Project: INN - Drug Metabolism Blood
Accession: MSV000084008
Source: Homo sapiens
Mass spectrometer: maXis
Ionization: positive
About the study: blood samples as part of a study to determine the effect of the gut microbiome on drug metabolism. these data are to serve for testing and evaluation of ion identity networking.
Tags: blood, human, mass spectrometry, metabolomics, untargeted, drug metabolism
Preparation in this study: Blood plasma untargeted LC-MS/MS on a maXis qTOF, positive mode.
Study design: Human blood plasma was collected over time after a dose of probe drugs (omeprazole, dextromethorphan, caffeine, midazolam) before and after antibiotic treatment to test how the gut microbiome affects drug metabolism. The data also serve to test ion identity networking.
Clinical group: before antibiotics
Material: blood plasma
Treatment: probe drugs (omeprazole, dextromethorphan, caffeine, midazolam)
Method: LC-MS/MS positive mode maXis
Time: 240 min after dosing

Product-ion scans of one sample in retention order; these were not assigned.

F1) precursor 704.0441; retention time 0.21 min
90.9725=0.09  281.0293=0.05  288.9262=0.07  317.0548=0.05  334.8748=0.05  353.9315=0.07  366.8766=0.06  433.8118=0.05  433.9766=0.05  458.8582=0.06  476.8755=0.11  484.8420=0.05  506.9349=0.05  582.0115=0.05  602.0303=0.21  622.8062=0.12  631.7668=0.06  643.8784=0.05  644.0125=1.00  645.0129=0.19  645.6081=0.06  646.0250=0.06

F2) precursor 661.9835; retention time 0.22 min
80.9475=0.21  90.9743=0.17  98.9176=0.19  112.8919=0.20  114.8904=0.30  203.0493=0.19  206.8919=0.16  216.9194=0.54  224.8629=0.21  226.9484=0.24  232.8917=0.34  266.8487=0.18  278.8868=0.30  288.8949=0.16  404.8443=0.17  406.8325=0.17  412.7778=0.19  416.8038=0.18  418.9769=0.21  460.9646=0.19  522.7292=0.17  659.9849=1.00

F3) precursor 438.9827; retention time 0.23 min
80.9483=0.11  82.9445=0.06  140.9005=0.04  196.8616=0.05  206.8947=0.06  207.0134=0.04  254.8228=0.06  256.8197=0.05  380.9918=0.04  381.0266=0.16  382.0343=0.05  390.9919=0.10  396.9545=0.05  403.0055=1.00  404.0054=0.07

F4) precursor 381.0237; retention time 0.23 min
80.9472=0.13  80.9610=0.05  82.9434=0.13  112.8956=0.05  149.9866=0.05  196.8624=0.07  198.8608=0.04  199.9892=0.14  203.0515=1.00  203.1328=0.05  214.8949=0.08  254.9497=0.04  255.0297=0.05  283.0202=0.06  309.0414=0.04  381.0258=0.46

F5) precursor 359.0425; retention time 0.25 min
96.9210=0.01  132.0011=0.01  134.0186=0.01  138.0540=0.01  160.0340=0.02  175.0423=0.01  180.8951=0.01  199.9903=0.07  204.0233=0.02  214.0055=0.01  243.0313=0.03  255.0323=0.04  257.0456=0.02  269.0490=0.23  270.0529=0.02  271.0610=0.01  287.0576=0.04  301.0381=0.06  302.0356=0.01  315.0510=0.02  323.0144=0.01  359.0431=1.00

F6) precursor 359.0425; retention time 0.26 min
134.0200=0.02  146.0201=0.02  175.0437=0.01  181.0116=0.01  199.9892=0.04  204.0239=0.06  241.0151=0.02  243.0293=0.02  255.0304=0.02  257.0421=0.02  259.0075=0.01  269.0472=0.21  271.0676=0.01  287.0581=0.03  297.0449=0.02  301.0384=0.06  302.0370=0.01  315.0506=0.04  341.0338=0.01  359.0428=1.00

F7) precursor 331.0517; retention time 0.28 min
125.0085=0.03  162.9564=0.03  169.0614=0.03  175.0333=0.03  182.0179=0.03  198.0833=0.03  203.0580=0.09  207.0420=0.03  223.0367=0.03  225.0502=0.08  228.8663=0.03  233.0455=0.03  243.0626=0.23  251.0340=0.03  269.0434=0.09  269.1473=0.03  287.0509=0.16  287.1179=0.06  288.0630=0.05  304.0456=0.02  305.0651=0.13  331.0535=1.00

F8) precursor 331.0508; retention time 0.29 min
122.0139=0.05  140.0587=0.04  163.0572=0.04  165.0299=0.04  176.0380=0.05  181.0544=0.05  197.0536=0.05  200.0186=0.04  203.0532=0.09  204.0870=0.05  211.0701=0.12  213.0584=0.04  225.0520=0.09  243.0631=0.05  247.0711=0.04  261.0694=0.05  269.0437=0.10  279.0919=0.04  287.0583=0.17  305.0648=0.14  317.1792=0.04  331.0526=1.00

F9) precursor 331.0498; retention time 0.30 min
136.0068=0.04  136.9976=0.04  164.0073=0.04  170.0377=0.04  171.0780=0.03  180.9036=0.04  181.0654=0.06  201.0552=0.03  207.0442=0.05  208.0394=0.03  211.1051=0.07  217.0815=0.08  225.0532=0.16  240.0167=0.04  243.0642=0.21  247.0499=0.04  261.0749=0.04  269.0424=0.05  286.9876=0.04  287.0550=0.15  305.0642=0.27  331.0495=1.00

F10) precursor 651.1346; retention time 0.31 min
269.0457=0.06  315.0776=1.00  316.0811=0.16  337.0551=0.04  359.0433=0.69  360.0433=0.07  651.1425=0.21

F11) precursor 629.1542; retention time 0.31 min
315.0789=0.17  337.0600=1.00  338.0634=0.14  629.1509=0.08

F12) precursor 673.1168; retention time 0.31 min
199.9910=0.06  203.0479=0.05  204.0526=0.05  255.0293=0.09  315.0775=0.59  317.0790=0.08  337.0603=0.55  338.0608=0.08  356.7794=0.06  359.0442=0.04  375.0204=0.04  381.0240=0.46  382.0186=0.04  397.0053=0.04  402.9984=0.04  418.9799=0.06  454.9607=0.09  456.9258=0.04  456.9539=0.04  460.9641=0.04  565.5189=0.05  673.1186=1.00

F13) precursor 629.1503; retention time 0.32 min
315.0774=0.11  337.0605=1.00  338.0635=0.14  629.1538=0.09

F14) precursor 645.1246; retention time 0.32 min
191.0213=0.05  204.0648=0.05  301.0393=0.06  309.0571=0.04  315.0813=0.12  318.3133=0.04  353.0317=1.00  354.0355=0.18  355.0322=0.04  371.0361=0.08  381.0298=0.06  390.9744=0.04

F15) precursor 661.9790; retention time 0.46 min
143.0545=0.10  182.0362=0.10  269.9337=0.12  301.0958=0.10  353.0235=0.08  370.9816=0.08  405.0096=0.07  421.0477=0.07  479.9870=0.05  504.1482=0.10  504.8147=0.06  547.0670=0.06  565.0339=0.08  589.0650=0.07  604.8679=0.06  617.0898=0.06  622.0355=0.31  624.2158=0.10  659.9839=1.00  661.9867=0.06

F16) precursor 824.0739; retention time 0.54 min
143.0499=0.06  175.1892=0.08  203.0524=0.34  222.9512=0.10  259.1444=0.09  374.0135=0.05  538.9879=0.05  614.8555=0.05  622.7856=0.05  640.8947=0.06  640.9525=0.08  644.0106=1.00  645.0093=0.12  645.1190=0.09  645.8334=0.06  646.0125=0.07  673.1144=0.05  692.7468=0.07  717.0937=0.07  724.5111=0.08  759.0518=0.06  791.9219=0.07

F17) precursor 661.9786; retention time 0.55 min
279.3123=0.06  314.9048=0.10  315.0788=0.11  337.0672=0.05  364.7928=0.04  396.9949=0.07  479.8971=0.08  501.8750=0.08  519.0824=0.05  528.9128=0.04  530.9540=0.06  568.0594=0.07  601.0334=0.06  622.0193=0.26  642.9178=0.04  659.9866=1.00

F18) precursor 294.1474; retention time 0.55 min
132.0646=0.28  160.0597=1.00  161.0628=0.11

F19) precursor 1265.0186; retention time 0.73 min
622.8116=0.07  643.9237=0.06  644.0110=1.00  645.0033=0.10  648.6642=0.06  877.2671=0.05  922.6729=0.06  994.8788=0.10  1019.7147=0.15  1066.7797=0.05  1169.5183=0.06  1191.5797=0.05

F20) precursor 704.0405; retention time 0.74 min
80.9464=0.04  602.0177=0.10  644.0122=1.00  645.0107=0.21  646.0289=0.05

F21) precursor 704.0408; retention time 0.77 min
644.0098=1.00  645.0092=0.18

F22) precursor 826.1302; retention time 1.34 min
118.0630=0.05  188.0707=0.37  189.0698=0.14  205.1002=0.21  206.0988=0.11  229.0420=0.07  250.0667=0.12  267.9545=0.10  268.9200=0.07  353.0394=0.09  399.9079=0.08  450.7787=0.06  517.8688=0.08  621.8743=0.07  622.0308=1.00  623.0263=0.40  628.9403=0.06  644.0101=0.16  695.5355=0.07  705.9684=0.06  722.1890=0.08  736.9184=0.06

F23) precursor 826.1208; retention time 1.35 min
188.0681=0.31  205.0949=0.19  540.0107=0.05  603.9873=0.08  609.2243=0.06  622.0306=1.00  623.0343=0.19  641.8848=0.05  643.8136=0.04  644.0117=0.09  704.8079=0.04  783.7551=0.04

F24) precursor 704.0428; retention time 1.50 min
602.0170=0.04  644.0126=1.00  645.0117=0.11  646.0122=0.06

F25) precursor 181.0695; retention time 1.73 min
113.9648=0.03  139.9611=0.05  141.9565=0.10  181.0699=1.00

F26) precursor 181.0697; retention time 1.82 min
124.0517=0.14  159.9668=0.03  181.0721=1.00

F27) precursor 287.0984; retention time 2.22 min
123.0502=0.33  151.0470=0.69  158.9660=0.54  167.0388=0.81  169.0575=0.79  171.9726=0.52  204.9250=0.40  218.0395=0.37  229.9711=0.67  234.0477=0.56  270.0707=1.00  271.0734=0.83

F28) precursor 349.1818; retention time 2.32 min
147.9651=0.04  162.9987=0.05  181.0147=0.10  216.1512=0.05  217.0434=0.05  227.9717=0.05  244.9787=0.08  248.9025=0.03  250.0094=0.06  250.9981=0.08  260.0729=0.04  262.9878=0.04  280.9995=0.13  286.0074=0.11  304.0190=0.03  322.0276=0.03  324.0281=0.05  349.1827=1.00

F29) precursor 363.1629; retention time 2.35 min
120.9859=0.05  162.9814=0.06  226.9092=0.04  232.9913=0.08  252.1113=0.09  262.9443=0.03  283.0462=0.06  298.8909=0.05  320.9588=0.06  361.2467=0.17  363.1582=1.00

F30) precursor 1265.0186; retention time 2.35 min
368.9541=0.12  420.0108=0.07  644.0109=1.00  644.9922=0.11  853.6725=0.05  873.6622=0.12  876.8291=0.08  879.3491=0.12  885.2000=0.08  893.2469=0.14  906.7427=0.08  960.6839=0.09  976.7371=0.06  985.7427=0.10  987.6175=0.08  1111.5428=0.06  1115.8549=0.06  1121.5791=0.07  1146.5880=0.05  1167.6366=0.05  1204.4329=0.07  1238.7113=0.09
